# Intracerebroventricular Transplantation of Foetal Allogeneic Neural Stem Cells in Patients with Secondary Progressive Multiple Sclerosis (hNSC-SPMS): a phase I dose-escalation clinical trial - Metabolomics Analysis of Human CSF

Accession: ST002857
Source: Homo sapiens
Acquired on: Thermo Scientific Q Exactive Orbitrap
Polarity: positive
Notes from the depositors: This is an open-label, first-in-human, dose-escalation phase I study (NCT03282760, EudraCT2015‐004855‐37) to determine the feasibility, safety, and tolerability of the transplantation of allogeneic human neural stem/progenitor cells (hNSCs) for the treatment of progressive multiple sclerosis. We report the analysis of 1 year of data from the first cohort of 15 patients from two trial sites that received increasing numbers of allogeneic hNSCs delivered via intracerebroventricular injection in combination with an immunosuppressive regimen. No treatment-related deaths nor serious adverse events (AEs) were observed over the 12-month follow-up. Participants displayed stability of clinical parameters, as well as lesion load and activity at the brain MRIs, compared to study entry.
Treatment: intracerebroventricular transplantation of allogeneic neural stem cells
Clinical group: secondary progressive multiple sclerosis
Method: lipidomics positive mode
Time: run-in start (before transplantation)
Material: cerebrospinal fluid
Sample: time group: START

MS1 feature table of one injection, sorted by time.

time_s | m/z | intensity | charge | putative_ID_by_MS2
11 | 256.8206 | 1.0e7 | - |
11 | 254.8236 | 7.8e6 | - |
11 | 430.6966 | 4.9e6 | - |
11 | 258.8178 | 4.8e6 | - |
11 | 432.6936 | 4.7e6 | - |
11 | 196.8652 | 4.6e6 | - |
11 | 198.8622 | 4.3e6 | - |
11 | 372.7379 | 4.1e6 | - |
11 | 314.7793 | 3.8e6 | - |
11 | 490.6523 | 3.4e6 | - |
11 | 374.7349 | 3.4e6 | - |
11 | 488.6553 | 3.2e6 | - |
11 | 132.0769 | 3.1e6 | - |
11 | 434.6907 | 2.5e6 | - |
11 | 316.7764 | 2.4e6 | - |
11 | 312.7822 | 2.3e6 | - |
11 | 548.6109 | 2.3e6 | - |
11 | 370.7409 | 2.2e6 | - |
11 | 428.6996 | 2.1e6 | - |
11 | 492.6494 | 2.1e6 | - |
11 | 782.4417 | 2.0e6 | - |
11 | 546.6140 | 1.8e6 | - |
11 | 550.6080 | 1.7e6 | - |
11 | 606.5694 | 1.7e6 | - |
11 | 780.4449 | 1.6e6 | - |
11 | 200.8592 | 1.5e6 | - |
11 | 162.1125 | 1.5e6 | - | C7H16NO3+
11 | 608.5664 | 1.5e6 | - |
11 | 376.7320 | 1.4e6 | - |
11 | 784.4388 | 1.4e6 | - |
11 | 486.6583 | 1.3e6 | - |
11 | 138.9064 | 1.2e6 | - |
11 | 260.8148 | 1.1e6 | - |
11 | 777.4867 | 1.1e6 | - |
11 | 604.5724 | 1.0e6 | - |
11 | 775.4897 | 1.0e6 | - |
11 | 140.9034 | 9.2e5 | - |
11 | 772.5310 | 9.1e5 | - |
11 | 779.4835 | 9.0e5 | - |
11 | 494.6464 | 8.7e5 | - |
11 | 552.6049 | 8.6e5 | - |
11 | 436.6878 | 8.3e5 | - |
11 | 664.5279 | 8.3e5 | - |
11 | 786.4356 | 8.2e5 | - |
11 | 770.5339 | 8.1e5 | - |
11 | 318.7736 | 7.9e5 | - |
11 | 778.4476 | 7.8e5 | - |
11 | 610.5636 | 7.8e5 | - |
11 | 840.4007 | 6.5e5 | - |
11 | 666.5249 | 6.5e5 | - |
11 | 169.0584 | 6.4e5 | - |
11 | 544.6169 | 5.8e5 | - |
11 | 900.3560 | 5.6e5 | - |
11 | 898.3590 | 5.3e5 | - |
11 | 494.8429 | 5.1e5 | - |
11 | 204.1231 | 4.9e5 | - |
11 | 773.4927 | 4.9e5 | - |
11 | 229.1548 | 4.5e5 | - |
11 | 241.1547 | 3.8e5 | - |
11 | 364.9164 | 3.7e5 | - |
11 | 306.9576 | 3.6e5 | - |
11 | 378.7291 | 3.5e5 | - |
11 | 366.9132 | 3.4e5 | - |
11 | 496.8400 | 3.2e5 | - |
11 | 492.8460 | 3.0e5 | - |
11 | 482.8306 | 2.8e5 | - |
12 | 496.9294 | 2.9e5 | - |
14 | 485.1126 | 1.2e6 | 1 |
14 | 284.9933 | 7.3e5 | - |
14 | 178.8990 | 6.3e5 | - |
14 | 238.8547 | 5.7e5 | - |
14 | 236.8577 | 5.1e5 | - |
14 | 260.9021 | 4.8e5 | - |
14 | 354.7718 | 4.7e5 | - |
14 | 378.8164 | 4.5e5 | - |
14 | 296.8133 | 4.1e5 | - |
14 | 411.0936 | 4.1e5 | - |
14 | 302.8293 | 3.9e5 | - |
14 | 412.7305 | 3.9e5 | - |
14 | 376.8194 | 3.8e5 | - |
14 | 180.8961 | 3.6e5 | - |
14 | 526.7914 | 3.5e5 | - |
14 | 414.7276 | 3.3e5 | - |
14 | 524.7941 | 2.8e5 | - |
16 | 152.0707 | 1.4e6 | - |
16 | 177.1023 | 1.3e6 | - | C10H12N2O [M+H]+
16 | 272.7947 | 5.2e5 | - |
16 | 448.6677 | 3.8e5 | - |
16 | 270.7975 | 3.7e5 | - |
16 | 388.7119 | 3.6e5 | - |
16 | 390.7088 | 2.8e5 | - |
17 | 203.0526 | 1.0e7 | 1 |
17 | 220.9096 | 7.5e6 | - |
17 | 222.9066 | 5.0e6 | - |
17 | 442.8743 | 3.4e6 | 1 |
17 | 420.8268 | 2.9e6 | - |
17 | 280.8652 | 2.2e6 | - |
17 | 418.8298 | 2.2e6 | - |
17 | 278.8682 | 2.1e6 | - |
17 | 502.8300 | 1.9e6 | - |
17 | 396.7825 | 1.9e6 | - |
17 | 302.9126 | 1.6e6 | - |
17 | 500.8330 | 1.5e6 | - |
17 | 360.8711 | 1.4e6 | - |
17 | 362.8682 | 1.4e6 | - |
17 | 560.7887 | 1.4e6 | - |
17 | 135.0029 | 1.2e6 | - |
17 | 398.7795 | 1.2e6 | - |
17 | 536.7443 | 1.2e6 | - |
17 | 304.9097 | 1.1e6 | - |
17 | 338.8239 | 1.1e6 | - |
17 | 274.9645 | 1.1e6 | - |
17 | 446.8682 | 1.1e6 | - |
17 | 383.1160 | 1.0e6 | - |
17 | 642.7916 | 1.0e6 | - |
17 | 558.7918 | 8.8e5 | - |
17 | 219.0267 | 8.8e5 | - |
17 | 504.8270 | 8.7e5 | - |
17 | 562.7858 | 7.9e5 | - |
17 | 224.9037 | 7.7e5 | - |
17 | 724.7946 | 7.5e5 | - |
17 | 244.0794 | 7.1e5 | - |
17 | 620.7443 | 7.0e5 | - |
17 | 640.7946 | 6.3e5 | - |
17 | 644.7888 | 6.1e5 | - |
17 | 700.7502 | 5.9e5 | - |
17 | 676.7058 | 5.7e5 | - |
17 | 702.7472 | 5.5e5 | - |
17 | 236.8835 | 5.2e5 | - |
17 | 726.7916 | 5.0e5 | - |
17 | 678.7029 | 4.9e5 | - |
17 | 616.7503 | 4.6e5 | - |
17 | 722.7975 | 4.5e5 | - |
17 | 364.8654 | 4.5e5 | - |
17 | 760.7056 | 4.4e5 | - |
17 | 736.6615 | 4.0e5 | - |
17 | 784.7499 | 3.9e5 | - |
17 | 238.8806 | 3.9e5 | - |
17 | 446.6705 | 3.8e5 | - |
17 | 758.7083 | 3.6e5 | - |
17 | 622.7413 | 3.6e5 | - |
17 | 276.9617 | 3.5e5 | - |
17 | 308.8787 | 3.3e5 | - |
17 | 842.7090 | 3.3e5 | - |
17 | 734.6644 | 3.3e5 | - |
17 | 436.8006 | 3.1e5 | - |
17 | 698.7532 | 3.1e5 | - |
17 | 482.7800 | 3.0e5 | - |
17 | 840.7120 | 2.9e5 | - |
17 | 424.8206 | 2.8e5 | - |
17 | 816.6675 | 2.8e5 | - |
17 | 680.7004 | 2.7e5 | - |
19 | 244.9540 | 3.0e7 | 1 |
19 | 191.0403 | 3.5e6 | 1 |
19 | 384.9156 | 3.3e6 | 1 |
19 | 524.8776 | 1.9e6 | 1 |
19 | 606.8805 | 1.5e6 | 1 |
19 | 584.8331 | 1.5e6 | 1 |
19 | 582.8361 | 1.1e6 | - |
19 | 162.9509 | 1.1e6 | - |
19 | 666.8361 | 1.1e6 | - |
19 | 205.0684 | 1.0e6 | - |
19 | 664.8390 | 8.2e5 | - |
19 | 748.8390 | 7.7e5 | - |
19 | 528.8717 | 5.8e5 | - |
19 | 746.8420 | 5.8e5 | - |
19 | 668.8331 | 5.5e5 | - |
19 | 806.7976 | 5.4e5 | - |
19 | 830.8419 | 5.3e5 | - |
19 | 782.7529 | 4.5e5 | - |
19 | 610.8745 | 4.3e5 | - |
19 | 164.9480 | 3.9e5 | - |
19 | 750.8361 | 3.8e5 | - |
19 | 804.8005 | 3.6e5 | - |
19 | 888.8006 | 3.6e5 | - |
19 | 207.1106 | 3.5e5 | - |
19 | 808.7946 | 3.4e5 | - |
19 | 166.0839 | 3.4e5 | - |
19 | 175.0579 | 3.4e5 | - |
19 | 388.9094 | 3.3e5 | - |
19 | 458.8483 | 3.1e5 | - |
19 | 460.8454 | 3.1e5 | - |
19 | 864.7563 | 3.0e5 | - |
19 | 866.7531 | 2.9e5 | - |
19 | 438.9709 | 2.8e5 | - |
20 | 466.9189 | 4.7e6 | 1 |
20 | 299.0091 | 3.1e6 | 1 |
20 | 136.0482 | 3.0e6 | - |
20 | 548.9220 | 2.9e6 | 1 |
20 | 260.9280 | 2.5e6 | - |
20 | 630.9250 | 2.1e6 | 1 |
20 | 326.9571 | 1.8e6 | - |
20 | 712.9279 | 1.6e6 | 1 |
20 | 355.0466 | 1.3e6 | - |
20 | 688.8834 | 1.3e6 | 1 |
20 | 262.9252 | 8.9e5 | - |
20 | 772.8834 | 8.3e5 | - |
20 | 770.8864 | 8.3e5 | - |
20 | 225.0346 | 7.7e5 | - |
20 | 328.9541 | 5.8e5 | - |
20 | 876.9338 | 5.7e5 | - |
20 | 852.8896 | 5.2e5 | - |
20 | 854.8869 | 5.1e5 | - |
20 | 470.9126 | 4.8e5 | - |
20 | 601.0558 | 4.7e5 | - |
20 | 402.8608 | 4.4e5 | - |
20 | 219.0829 | 4.4e5 | - |
20 | 204.9405 | 4.2e5 | - |
20 | 519.0532 | 4.2e5 | - |
20 | 828.8448 | 4.0e5 | - |
20 | 482.8929 | 4.0e5 | - |
20 | 912.8456 | 3.9e5 | - |
20 | 437.0498 | 3.9e5 | - |
20 | 295.0253 | 3.6e5 | - |
20 | 692.8777 | 3.6e5 | - |
20 | 520.9741 | 3.5e5 | - |
20 | 176.0407 | 3.4e5 | - |
20 | 140.0683 | 3.4e5 | - |
20 | 936.8896 | 3.3e5 | - |
20 | 506.9583 | 3.1e5 | - |
20 | 262.8992 | 3.1e5 | - |
20 | 484.8902 | 3.1e5 | - |
20 | 552.9161 | 3.0e5 | - |
20 | 564.8957 | 2.9e5 | - |
20 | 774.8814 | 2.9e5 | - |
20 | 832.8395 | 2.9e5 | - |
20 | 934.8927 | 2.8e5 | - |
20 | 344.9022 | 2.8e5 | - |
20 | 400.8897 | 2.7e5 | - |
21 | 515.0078 | 2.0e7 | 1 |
21 | 597.0107 | 8.5e6 | 1 |
21 | 490.9633 | 8.5e6 | 1 |
21 | 408.9601 | 7.6e6 | 1 |
21 | 572.9664 | 4.9e6 | 1 |
21 | 679.0136 | 4.7e6 | 1 |
21 | 654.9693 | 3.1e6 | 1 |
21 | 761.0165 | 2.5e6 | 1 |
21 | 736.9722 | 2.1e6 | 1 |
21 | 843.0196 | 1.5e6 | 1 |
21 | 818.9750 | 1.3e6 | 1 |
21 | 284.9933 | 1.3e6 | - |
21 | 202.9435 | 1.3e6 | - |
21 | 794.9306 | 1.0e6 | - |
21 | 572.8831 | 9.9e5 | - |
21 | 531.0028 | 8.3e5 | - |
21 | 366.9497 | 8.0e5 | - |
21 | 654.8861 | 7.7e5 | - |
21 | 424.9084 | 7.0e5 | - |
21 | 796.9278 | 6.9e5 | - |
21 | 506.9375 | 6.6e5 | - |
21 | 736.8888 | 6.6e5 | - |
21 | 925.0224 | 6.5e5 | - |
21 | 900.9783 | 6.4e5 | - |
21 | 574.8804 | 6.2e5 | - |
21 | 424.9338 | 5.9e5 | - |
21 | 545.0185 | 5.2e5 | - |
21 | 326.8737 | 5.0e5 | - |
21 | 550.8359 | 4.9e5 | - |
21 | 656.8835 | 4.9e5 | - |
21 | 548.8386 | 4.9e5 | - |
21 | 613.0062 | 4.8e5 | - |
21 | 630.8412 | 4.6e5 | - |
21 | 342.9053 | 4.5e5 | - |
21 | 463.0153 | 4.5e5 | - |
21 | 468.8328 | 4.5e5 | - |
21 | 738.8867 | 4.4e5 | - |
21 | 818.8928 | 4.3e5 | - |
21 | 712.8445 | 4.2e5 | - |
21 | 304.8264 | 4.0e5 | - |
21 | 448.9993 | 3.9e5 | - |
21 | 632.8391 | 3.9e5 | - |
21 | 426.9054 | 3.8e5 | - |
21 | 588.9400 | 3.8e5 | - |
21 | 714.8422 | 3.7e5 | - |
21 | 878.9316 | 3.7e5 | - |
21 | 1007.0259 | 3.6e5 | - |
21 | 608.7945 | 3.5e5 | - |
21 | 796.8463 | 3.2e5 | - |
21 | 900.8958 | 3.1e5 | - |
21 | 690.7978 | 3.0e5 | - |
21 | 254.9829 | 2.9e5 | - |
21 | 982.9811 | 2.9e5 | - |
21 | 368.9463 | 2.9e5 | - |
21 | 820.8900 | 2.7e5 | - |
22 | 268.9983 | 7.7e7 | 1 |
22 | 186.9954 | 2.8e7 | 1 |
22 | 433.0046 | 2.4e7 | 1 |
22 | 292.9595 | 9.1e6 | 1 |
22 | 351.0015 | 8.1e6 | 1 |
22 | 226.9878 | 5.5e6 | 1 |
22 | 284.9723 | 4.6e6 | 1 |
22 | 456.9657 | 3.5e6 | 1 |
22 | 538.9689 | 2.9e6 | 1 |
22 | 620.9718 | 2.1e6 | 1 |
22 | 448.9784 | 1.8e6 | - |
22 | 313.0246 | 1.6e6 | - |
22 | 596.9277 | 1.6e6 | - |
22 | 702.9746 | 1.4e6 | 1 |
22 | 390.9939 | 1.4e6 | - |
22 | 202.9693 | 1.4e6 | - |
22 | 350.9183 | 1.3e6 | - |
22 | 530.9818 | 1.2e6 | - |
22 | 678.9307 | 1.1e6 | - |
22 | 490.8803 | 1.1e6 | - |
22 | 559.0340 | 9.6e5 | 1 |
22 | 448.9533 | 9.0e5 | - |
22 | 559.1314 | 8.9e5 | 1 |
22 | 784.9774 | 8.5e5 | - |
22 | 366.9754 | 7.6e5 | - |
22 | 760.9338 | 7.5e5 | - |
22 | 477.0309 | 7.3e5 | - |
22 | 472.9972 | 7.1e5 | - |
22 | 492.8770 | 6.8e5 | - |
22 | 308.9910 | 6.5e5 | - |
22 | 612.9842 | 5.7e5 | - |
22 | 641.0367 | 5.6e5 | - |
22 | 144.9848 | 5.5e5 | - |
22 | 842.9364 | 5.1e5 | - |
22 | 434.9179 | 4.9e5 | - |
22 | 598.9247 | 4.5e5 | - |
22 | 270.9122 | 4.5e5 | - |
22 | 352.9151 | 4.3e5 | - |
22 | 146.0189 | 4.1e5 | - |
22 | 242.9619 | 4.1e5 | - |
22 | 866.9806 | 3.9e5 | - |
22 | 410.8738 | 3.8e5 | - |
22 | 680.9280 | 3.7e5 | - |
22 | 723.0398 | 3.4e5 | - |
22 | 328.8708 | 3.2e5 | - |
22 | 534.9896 | 3.1e5 | - |
22 | 633.1500 | 2.7e5 | 1 |
23 | 128.9535 | 2.8e6 | - |
23 | 374.9626 | 2.7e6 | 1 |
23 | 339.0542 | 1.9e6 | 1 |
23 | 250.9490 | 1.1e6 | - |
23 | 332.9520 | 7.4e5 | - |
23 | 308.9335 | 7.3e5 | - |
23 | 144.9274 | 5.9e5 | - |
23 | 316.9207 | 5.8e5 | - |
23 | 414.9550 | 5.3e5 | - |
23 | 496.9582 | 5.1e5 | - |
23 | 398.9238 | 4.5e5 | - |
23 | 308.9077 | 4.2e5 | - |
23 | 562.9302 | 4.2e5 | - |
23 | 480.9270 | 4.2e5 | - |
23 | 390.9105 | 3.9e5 | - |
23 | 644.9326 | 3.7e5 | - |
23 | 472.9140 | 3.7e5 | - |
23 | 620.8885 | 3.1e5 | - |
25 | 263.0561 | 4.4e6 | - |
25 | 285.0380 | 6.6e5 | - |
25 | 264.0552 | 5.4e5 | - |
25 | 265.0531 | 4.3e5 | - |
25 | 265.0354 | 4.1e5 | - |
25 | 355.0282 | 3.5e5 | - |
27 | 247.0039 | 8.2e5 | 1 |
27 | 575.1051 | 3.0e5 | - |
29 | 453.1670 | 2.7e7 | 1 |
29 | 437.1931 | 2.0e7 | 1 |
29 | 867.3706 | 3.7e6 | 1 |
29 | 851.3968 | 1.4e6 | 1 |
29 | 262.9817 | 3.2e5 | - |
29 | 519.1964 | 2.8e5 | - |
30 | 473.2643 | 2.3e7 | 1 |
30 | 415.2111 | 1.8e7 | 1 |
30 | 432.2379 | 2.6e6 | 1 |
30 | 281.1382 | 6.0e5 | - | C15H21O5+
30 | 502.3161 | 3.7e5 | - |
30 | 460.2689 | 3.4e5 | - |
31 | 329.0068 | 1.0e6 | 1 |
31 | 493.0130 | 4.3e5 | 1 |
31 | 411.0100 | 4.1e5 | 1 |
36 | 344.9844 | 5.4e5 | 1 |
39 | 413.0728 | 5.5e5 | 1 |
39 | 429.0469 | 3.0e5 | 1 |
41 | 263.0560 | 2.9e6 | - |
41 | 285.0379 | 4.4e5 | - |
41 | 264.0554 | 3.5e5 | 1 |
41 | 323.0646 | 2.9e5 | 1 |
41 | 265.0529 | 2.8e5 | - |
45 | 223.0635 | 2.4e7 | - |
45 | 337.0746 | 1.8e7 | 1 |
45 | 297.0823 | 9.3e6 | - |
45 | 299.0616 | 6.4e6 | - |
45 | 225.0428 | 5.5e6 | - |
45 | 224.0626 | 3.1e6 | 1 |
45 | 225.0602 | 2.5e6 | 1 |
45 | 315.0927 | 2.4e6 | - |
45 | 353.0486 | 2.3e6 | 1 |
45 | 281.0507 | 2.1e6 | - |
45 | 227.0219 | 2.1e6 | - |
45 | 298.0817 | 1.9e6 | - |
45 | 341.1084 | 1.7e6 | 1 |
45 | 248.0587 | 1.7e6 | - |
45 | 283.1210 | 1.7e6 | - |
45 | 299.0787 | 1.3e6 | 1 |
45 | 229.0013 | 1.3e6 | - |
45 | 250.0380 | 1.2e6 | - |
45 | 300.0607 | 1.2e6 | - |
45 | 332.1193 | 1.2e6 | - |
